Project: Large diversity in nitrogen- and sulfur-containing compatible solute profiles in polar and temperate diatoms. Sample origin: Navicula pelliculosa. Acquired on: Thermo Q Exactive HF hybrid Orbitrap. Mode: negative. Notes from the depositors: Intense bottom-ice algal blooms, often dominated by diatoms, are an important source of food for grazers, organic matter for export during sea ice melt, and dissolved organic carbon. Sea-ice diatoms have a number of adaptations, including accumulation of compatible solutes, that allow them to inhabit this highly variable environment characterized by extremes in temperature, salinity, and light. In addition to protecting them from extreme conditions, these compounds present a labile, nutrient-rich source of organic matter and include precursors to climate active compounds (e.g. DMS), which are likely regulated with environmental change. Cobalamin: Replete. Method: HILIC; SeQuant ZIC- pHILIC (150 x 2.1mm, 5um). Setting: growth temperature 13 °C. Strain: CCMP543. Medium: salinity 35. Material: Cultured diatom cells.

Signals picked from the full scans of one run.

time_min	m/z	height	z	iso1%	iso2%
7.97	233.155	5.9e4	-	-	-
7.98	73.028	6.5e4	-	-	-
8.00	201.088	5.6e4	-	-	-
8.02	92.024	5.8e5	-	-	-
8.02	65.013	5.4e5	-	-	-
8.02	109.040	5.2e5	-	-	-
8.02	145.051	4.9e5	-	-	-
8.02	134.035	3.3e5	-	-	-
8.02	60.869	3.2e5	-	-	-
8.02	131.035	3.1e5	-	-	-
8.02	68.013	3.1e5	-	-	-
8.02	107.043	2.9e5	-	-	-
8.02	133.051	2.9e5	-	-	-
8.02	148.051	2.7e5	-	-	-
8.02	186.078	2.6e5	-	-	-
8.02	110.035	2.6e5	-	-	-
8.02	163.062	2.5e5	-	-	-
8.02	159.067	2.5e5	-	-	-
8.02	157.051	2.4e5	-	-	-
8.02	122.035	2.3e5	-	-	-
8.02	65.997	2.2e5	-	-	-
8.02	107.024	1.9e5	-	-	-
8.02	147.067	1.7e5	-	-	-
8.02	99.019	1.5e5	-	-	-
8.02	108.019	1.3e5	-	-	-
8.02	173.082	1.2e5	-	-	-
8.02	138.066	1.1e5	-	-	-
8.02	189.078	1.0e5	-	-	-
8.02	162.067	8.5e4	-	-	-
8.02	96.056	7.7e4	-	-	-
8.02	161.046	7.4e4	-	-	-
8.02	238.128	5.5e4	-	-	-
8.02	214.945	3.9e4	-	-	-
8.03	61.017	3.9e5	-	-	-
8.03	209.934	6.6e4	-	-	-
8.03	297.153	5.4e4	-	-	-
8.05	257.939	6.3e4	-	-	-
8.05	348.870	5.3e4	-	-	-
8.06	129.091	5.1e4	-	-	-
8.06	154.087	5.0e4	-	-	-
8.06	117.018	4.3e4	-	-	-
8.08	288.909	1.2e5	-	-	-
8.08	60.957	1.2e5	-	-	-
8.08	61.007	6.6e4	-	-	-
8.08	170.996	6.2e4	-	-	-
8.09	132.056	5.7e5	-	-	-
8.09	91.029	3.7e5	-	-	-
8.09	120.056	3.2e5	-	-	-
8.09	121.051	2.9e5	-	-	-
8.09	136.051	2.7e5	-	-	-
8.09	171.067	2.6e5	-	-	-
8.09	157.051	2.5e5	-	-	-
8.09	150.066	1.5e5	-	-	-
8.09	93.008	1.4e5	-	-	-
8.09	123.055	1.3e5	-	-	-
8.09	146.072	1.0e5	-	-	-
8.09	149.046	8.5e4	-	-	-
8.09	111.019	8.4e4	-	-	-
8.09	177.078	7.8e4	-	-	-
8.09	225.089	5.7e4	-	-	-
8.11	130.040	2.9e5	-	-	-
8.11	131.035	2.7e5	-	-	-
8.11	105.045	1.6e5	-	-	-
8.11	90.009	1.1e5	-	-	-
8.11	214.080	9.9e4	-	-	-
8.11	173.046	6.7e4	-	-	-
8.11	239.106	4.9e4	-	-	-
8.12	119.024	5.0e4	-	-	-
8.14	61.001	4.8e5	-	-	-
8.14	60.979	8.0e4	-	-	-
8.14	74.993	5.9e4	-	-	-
8.17	61.005	9.2e4	-	-	-
8.17	129.055	5.0e4	-	-	-
8.17	138.019	5.0e4	-	-	-
8.18	65.013	3.0e5	-	-	-
8.18	95.024	1.5e5	-	-	-
8.18	175.062	1.5e5	-	-	-
8.18	172.062	8.3e4	-	-	-
8.18	190.073	7.8e4	-	-	-
8.18	60.974	7.6e4	-	-	-
8.18	160.051	6.2e4	-	-	-
8.18	140.046	3.9e4	-	-	-
8.20	129.018	6.3e4	-	-	-
8.20	110.898	6.2e4	-	-	-
8.21	61.010	7.7e4	-	-	-
8.21	211.109	4.4e4	-	-	-
8.23	146.045	7.7e4	-	-	-
8.23	185.083	6.3e4	-	-	-
8.23	151.062	4.1e4	-	-	-
8.23	152.046	4.1e4	-	-	-
8.24	246.057	5.0e5	-	-	-
8.24	60.967	3.8e5	-	-	-
8.24	60.975	5.8e4	-	-	-
8.24	172.830	5.4e4	-	-	-
8.26	196.065	2.0e5	-	-	-
8.26	125.035	8.4e4	-	-	-
8.26	209.934	4.5e4	-	-	-
8.29	60.957	8.5e4	-	-	-
8.29	136.990	5.9e4	-	-	-
8.29	146.035	5.1e4	-	-	-
8.29	172.028	4.8e4	-	-	-
8.29	252.942	4.1e4	-	-	-
8.31	60.983	4.4e5	-	-	-
8.31	248.054	2.3e5	-	-	-
8.31	114.935	2.0e5	-	-	-
8.31	128.900	4.7e4	-	-	-
8.31	250.049	4.6e4	-	-	-
8.32	89.013	6.8e4	-	-	-
8.34	60.979	7.2e4	-	-	-
8.34	180.859	5.4e4	-	-	-
8.34	174.860	4.4e4	-	-	-
8.37	61.027	1.1e5	-	-	-
8.37	227.461	7.1e4	-	-	-
8.37	174.077	5.1e4	-	-	-
8.38	60.980	1.2e5	-	-	-
8.38	116.024	1.1e5	-	-	-
8.38	242.104	4.7e4	-	-	-
8.40	121.051	2.1e5	-	-	-
8.41	216.089	5.4e4	-	-	-
8.41	100.039	4.5e4	-	-	-
8.41	160.051	3.4e4	-	-	-
8.44	60.983	3.4e5	-	-	-
8.44	61.010	5.1e4	-	-	-
8.44	238.128	4.1e4	-	-	-
8.46	60.967	2.9e5	-	-	-
8.46	172.830	3.3e4	-	-	-
8.49	162.842	4.2e4	-	-	-
8.49	185.010	3.9e4	-	-	-
8.49	87.019	3.0e4	-	-	-
8.50	174.860	4.5e4	-	-	-
8.52	98.973	4.5e4	-	-	-
8.52	177.859	4.2e4	-	-	-
8.52	197.958	3.9e4	-	-	-
8.54	115.003	1.5e5	-	-	-
8.54	90.009	9.7e4	-	-	-
8.54	201.113	8.1e4	-	-	-
8.54	156.911	4.0e4	-	-	-
8.55	60.983	2.6e5	-	-	-
8.55	156.001	7.9e4	-	-	-
8.55	187.072	5.9e4	-	-	-
8.55	227.202	5.4e4	-	-	-
8.55	106.922	3.4e4	-	-	-
8.55	129.091	3.1e4	-	-	-
8.57	142.972	1.3e5	-	-	-
8.58	60.947	1.2e5	-	-	-
8.58	346.872	5.7e4	-	-	-
8.58	227.460	5.1e4	-	-	-
8.58	99.008	4.0e4	-	-	-
8.58	348.870	3.6e4	-	-	-
8.60	156.997	3.8e5	-	-	-
8.60	156.005	2.7e5	-	-	-
8.60	157.005	1.0e5	-	-	-
8.60	61.005	9.2e4	-	-	-
8.61	154.087	4.9e4	-	-	-
8.63	60.967	3.2e5	-	-	-
8.63	177.859	3.2e4	-	-	-
8.64	65.013	1.4e5	-	-	-
8.64	104.024	3.7e4	-	-	-
8.66	60.983	3.3e5	-	-	-
8.66	151.025	1.1e5	-	-	-
8.66	108.901	7.4e4	-	-	-
8.66	159.905	5.3e4	-	-	-
8.66	128.900	5.3e4	-	-	-
8.66	150.041	4.6e4	-	-	-
8.66	213.074	4.6e4	-	-	-
8.66	165.077	3.2e4	-	-	-
8.67	177.078	5.3e4	-	-	-
8.69	60.957	8.4e4	-	-	-
8.69	151.062	2.6e4	-	-	-
8.70	61.001	2.4e5	-	-	-
8.70	114.935	1.6e5	-	-	-
8.72	112.998	1.4e5	-	-	-
8.72	247.061	4.9e4	-	-	-
8.73	132.867	5.6e5	-	-	-
8.73	60.869	1.8e5	-	-	-
8.73	227.459	5.5e4	-	-	-
8.73	96.056	4.6e4	-	-	-
8.73	185.083	4.0e4	-	-	-
8.73	462.990	3.9e4	-	-	-
8.73	178.858	3.6e4	-	-	-
8.75	131.035	2.8e5	-	-	-
8.75	65.013	2.2e5	-	-	-
8.75	68.013	1.7e5	-	-	-
8.75	136.051	1.7e5	-	-	-
8.75	186.078	1.4e5	-	-	-
8.75	66.009	1.3e5	-	-	-
8.75	122.035	1.2e5	-	-	-
8.75	90.009	1.1e5	-	-	-
8.75	108.019	9.8e4	-	-	-
8.75	147.067	9.8e4	-	-	-
8.75	69.008	6.8e4	-	-	-
8.75	172.028	5.8e4	-	-	-
8.75	149.046	5.5e4	-	-	-
8.75	152.046	5.5e4	-	-	-
8.75	161.046	5.4e4	-	-	-
8.75	120.019	4.4e4	-	-	-
8.75	111.055	4.3e4	-	-	-
8.75	97.040	3.7e4	-	-	-
8.75	162.078	3.4e4	-	-	-
8.75	239.113	2.6e4	-	-	-
8.76	256.094	3.9e5	-	-	-
8.76	130.040	3.3e5	-	-	-
8.76	120.056	3.2e5	-	-	-
8.76	157.051	2.0e5	-	-	-
8.76	105.045	1.7e5	-	-	-
8.76	175.062	1.2e5	-	-	-
8.76	89.013	7.4e4	-	-	-
8.76	202.073	6.9e4	-	-	-
8.76	133.040	6.3e4	-	-	-
8.76	187.062	5.7e4	-	-	-
8.76	216.089	5.6e4	-	-	-
8.76	146.035	5.3e4	-	-	-
8.76	184.062	5.2e4	-	-	-
8.76	183.067	4.9e4	-	-	-
8.76	154.947	3.4e4	-	-	-
8.78	125.899	5.9e4	-	-	-
8.79	114.935	1.7e5	-	-	-
8.79	138.859	4.2e4	-	-	-
8.79	242.104	3.2e4	-	-	-
8.81	60.869	1.6e5	-	-	-
8.81	89.969	1.4e5	-	-	-
8.81	269.055	1.3e5	-	-	-
8.81	328.485	2.8e4	-	-	-
8.83	61.027	8.3e4	-	-	-
8.83	61.036	7.2e4	-	-	-
8.83	271.052	5.3e4	-	-	-
8.83	110.898	5.1e4	-	-	-
8.83	259.936	2.3e4	-	-	-
8.84	116.071	9.4e4	-	-	-
8.84	257.098	5.8e4	-	-	-
8.84	239.140	3.5e4	-	-	-
8.86	60.983	2.9e5	-	-	-
8.86	220.119	1.7e5	-	-	-
8.86	197.808	5.1e4	-	-	-
8.89	60.983	2.7e5	-	-	-
8.89	837.341	4.5e4	-	-	-
8.89	61.037	3.8e4	-	-	-
8.90	217.108	4.8e4	-	-	-
8.90	170.996	2.9e4	-	-	-
8.92	225.089	5.0e4	-	-	-
8.92	108.919	4.9e4	-	-	-
8.92	195.810	2.2e4	-	-	-
8.93	156.056	4.3e4	-	-	-
8.93	174.860	3.6e4	-	-	-
8.93	113.923	3.4e4	-	-	-
8.95	60.967	3.4e5	-	-	-
8.95	61.017	1.8e5	-	-	-
8.95	178.054	3.7e4	-	-	-
8.96	120.019	5.0e4	-	-	-
8.96	161.082	4.6e4	-	-	-
8.96	64.000	4.3e4	-	-	-
8.96	185.010	3.8e4	-	-	-
8.96	177.859	3.4e4	-	-	-
8.98	836.010	5.7e4	-	-	-
8.98	330.482	4.1e4	-	-	-
8.98	159.905	4.0e4	-	-	-
8.98	693.335	3.2e4	-	-	-
8.99	144.969	1.1e5	-	-	-
8.99	288.909	4.3e4	-	-	-
9.01	199.970	4.1e4	-	-	-
9.02	144.056	1.1e5	-	-	-
9.02	696.000	5.9e4	-	-	-
9.02	838.673	4.0e4	-	-	-
9.02	191.057	3.4e4	-	-	-
9.02	112.014	2.9e4	-	-	-
9.04	105.018	6.2e4	-	-	-
9.04	135.067	2.9e4	-	-	-
9.04	94.956	2.5e4	-	-	-
9.04	176.858	2.2e4	-	-	-
9.05	460.994	3.7e4	-	-	-
9.05	228.070	3.5e4	-	-	-
9.05	182.012	3.4e4	-	-	-
9.05	194.804	2.9e4	-	-	-
9.07	193.979	1.7e5	-	-	-
9.07	409.986	4.2e4	-	-	-
9.07	93.020	4.0e4	-	-	-
9.07	297.153	2.1e4	-	-	-
9.08	60.983	2.1e5	-	-	-
9.08	80.024	4.8e4	-	-	-
9.08	178.858	3.3e4	-	-	-
9.08	74.024	3.2e4	-	-	-
9.08	266.905	3.1e4	-	-	-
9.08	60.974	3.0e4	-	-	-
9.10	142.972	3.2e5	-	-	-
9.10	87.971	2.7e5	-	-	-
9.10	197.973	1.4e5	-	-	-
9.10	125.899	4.8e4	-	-	-
9.10	246.982	3.8e4	-	-	-
9.10	138.859	2.9e4	-	-	-
9.12	65.013	3.1e5	-	-	-
9.12	122.035	1.6e5	-	-	-
9.12	90.009	1.3e5	-	-	-
9.12	104.024	6.1e4	-	-	-
9.12	301.983	5.9e4	-	-	-
9.12	69.008	5.1e4	-	-	-
9.12	96.056	4.5e4	-	-	-
9.12	97.040	4.4e4	-	-	-
9.12	694.002	4.3e4	-	-	-
9.12	165.077	3.8e4	-	-	-
9.12	113.035	3.8e4	-	-	-
9.12	123.019	3.8e4	-	-	-
9.12	195.044	3.1e4	-	-	-
9.12	216.099	3.1e4	-	-	-
9.12	111.055	2.9e4	-	-	-
9.12	172.070	2.9e4	-	-	-
9.12	154.868	2.5e4	-	-	-
9.12	191.093	2.5e4	-	-	-
9.12	127.896	2.4e4	-	-	-
9.13	93.008	1.1e5	-	-	-
9.13	61.017	1.0e5	-	-	-
9.13	202.073	5.9e4	-	-	-
9.13	694.668	5.7e4	-	-	-
9.13	190.073	4.3e4	-	-	-
9.13	270.112	4.2e4	-	-	-
9.15	118.040	2.0e5	-	-	-
9.15	110.035	1.3e5	-	-	-
9.15	66.009	1.2e5	-	-	-
9.15	183.067	6.6e4	-	-	-
9.15	173.046	5.7e4	-	-	-
9.15	152.046	5.2e4	-	-	-
9.15	462.990	5.1e4	-	-	-
9.15	160.051	5.0e4	-	-	-
9.15	108.056	5.0e4	-	-	-
9.15	174.078	4.7e4	-	-	-
9.15	210.078	4.6e4	-	-	-
9.15	227.460	3.8e4	-	-	-
9.15	84.019	3.8e4	-	-	-
9.15	162.078	3.7e4	-	-	-
9.15	158.046	3.1e4	-	-	-
9.15	94.004	3.1e4	-	-	-
9.15	178.062	3.0e4	-	-	-
9.15	138.030	3.0e4	-	-	-
9.15	127.014	2.8e4	-	-	-
9.15	785.000	2.7e4	-	-	-
9.15	113.023	2.3e4	-	-	-
9.16	172.028	6.3e4	-	-	-
9.16	356.983	6.1e4	-	-	-
9.16	106.922	5.5e4	-	-	-
9.16	100.039	2.7e4	-	-	-
9.16	156.041	2.4e4	-	-	-
9.16	100.970	2.0e4	-	-	-
9.18	132.867	4.3e5	-	-	-
9.18	125.945	8.3e4	-	-	-
9.18	329.483	6.3e4	-	-	-
9.18	128.900	5.3e4	-	-	-
9.18	91.966	3.5e4	-	-	-
9.19	140.975	3.6e5	-	-	-
9.19	74.939	2.8e5	-	-	-
9.19	195.976	2.8e5	-	-	-
9.19	89.969	2.3e5	-	-	-
9.19	303.980	5.3e4	-	-	-
9.19	354.986	4.4e4	-	-	-
9.19	327.486	3.6e4	-	-	-
9.19	127.942	3.5e4	-	-	-
9.21	268.902	3.1e4	-	-	-
9.22	123.948	8.2e4	-	-	-
9.22	838.007	5.7e4	-	-	-
9.24	112.984	1.0e5	-	-	-
9.24	99.925	3.8e4	-	-	-
9.24	138.859	3.6e4	-	-	-
9.25	146.866	3.2e5	-	-	-
9.25	79.956	2.8e5	-	-	-
9.25	154.947	5.5e4	-	-	-
9.27	184.007	4.2e5	-	-	-
9.27	134.883	2.4e5	-	-	-
9.27	286.912	1.8e5	-	-	-
9.27	198.954	1.1e5	-	-	-
9.27	148.863	1.0e5	-	-	-
9.27	288.910	9.0e4	-	-	-
9.28	144.869	2.6e5	-	-	-
9.28	96.921	1.7e5	-	-	-
9.28	155.014	8.4e4	-	-	-
9.28	162.842	8.1e4	-	-	-
9.28	164.839	7.4e4	-	-	-
9.28	330.920	7.4e4	-	-	-
9.28	114.919	5.9e4	-	-	-
9.28	132.029	2.9e4	-	-	-
9.30	155.017	3.0e5	-	-	-
9.30	79.956	2.9e5	-	-	-
9.30	110.925	2.5e5	-	-	-
9.30	112.922	2.0e5	-	-	-
9.30	242.115	1.4e5	-	-	-
9.30	172.957	1.1e5	-	-	-
9.30	61.004	1.0e5	-	-	-
9.30	126.903	9.4e4	-	-	-
9.30	172.007	8.0e4	-	-	-
9.30	251.071	7.5e4	-	-	-
9.30	312.909	7.0e4	-	-	-
9.30	443.822	5.3e4	-	-	-
9.30	443.807	4.5e4	-	-	-
9.30	120.019	4.3e4	-	-	-
9.30	228.070	3.7e4	-	-	-
9.30	175.072	3.6e4	-	-	-
9.31	60.983	4.0e5	-	-	-
9.31	171.066	3.5e5	-	-	-
9.31	121.051	3.4e5	-	-	-
9.31	187.097	3.0e5	-	-	-
9.31	122.035	1.5e5	-	-	-
9.31	150.032	1.4e5	-	-	-
9.31	127.075	1.3e5	-	-	-
